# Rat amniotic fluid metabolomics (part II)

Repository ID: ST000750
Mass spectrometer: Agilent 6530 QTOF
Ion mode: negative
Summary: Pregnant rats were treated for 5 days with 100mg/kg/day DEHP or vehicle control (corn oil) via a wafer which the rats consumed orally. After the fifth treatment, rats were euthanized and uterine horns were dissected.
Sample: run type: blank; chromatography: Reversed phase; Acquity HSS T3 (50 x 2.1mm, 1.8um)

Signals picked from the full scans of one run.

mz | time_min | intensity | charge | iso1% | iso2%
728.560 | 26.08 | 2.9e3 | 1 | 63 | 16
778.574 | 26.08 | 2.2e3 | 1 | 47 | -
628.544 | 26.09 | 3.8e3 | 1 | 46 | 46
724.520 | 26.09 | 3.2e3 | 1 | 62 | 22
979.633 | 26.10 | 2.1e3 | 1 | 65 | 23
638.573 | 26.10 | 1.7e3 | 1 | 46 | -
847.642 | 26.10 | 1.4e3 | 1 | 49 | -
833.630 | 26.11 | 4.9e3 | 1 | 55 | 45
911.647 | 26.12 | 5.7e3 | 1 | 58 | 20
929.607 | 26.12 | 2.7e3 | 1 | 66 | -
973.617 | 26.12 | 2.9e3 | 1 | 51 | 25
901.614 | 26.12 | 1.7e3 | 1 | 66 | 53
160.842 | 26.12 | 1.6e3 | - | - | -
138.895 | 26.15 | 1.9e3 | - | - | -
162.840 | 26.16 | 2.0e3 | - | - | -
260.904 | 26.16 | 1.4e3 | - | - | -
102.937 | 26.17 | 6.0e3 | - | - | -
278.884 | 26.17 | 1.7e3 | - | - | -
155.866 | 26.18 | 1.9e3 | - | - | -
197.810 | 26.19 | 1.7e3 | - | - | -
268.853 | 26.19 | 1.5e3 | - | - | -
207.837 | 26.20 | 2.7e3 | - | - | -
310.930 | 26.21 | 1.6e3 | - | - | -
230.871 | 26.22 | 2.6e3 | - | - | -
193.857 | 26.22 | 2.0e3 | - | - | -
132.870 | 26.22 | 2.0e3 | - | - | -
197.808 | 26.22 | 1.6e3 | - | - | -
802.568 | 26.22 | 1.5e3 | 1 | 64 | -
183.855 | 26.22 | 1.5e3 | - | - | -
195.814 | 26.22 | 1.5e3 | - | - | -
200.859 | 26.22 | 3.1e3 | - | - | -
188.902 | 26.22 | 1.6e3 | - | - | -
149.919 | 26.22 | 1.5e3 | - | - | -
191.861 | 26.23 | 2.2e3 | - | - | -
205.840 | 26.24 | 2.9e3 | - | - | -
201.887 | 26.24 | 2.2e3 | - | - | -
284.877 | 26.24 | 2.0e3 | - | - | -
199.848 | 26.24 | 1.6e3 | - | - | -
188.905 | 26.25 | 1.7e3 | - | - | -
199.851 | 26.25 | 1.5e3 | - | - | -
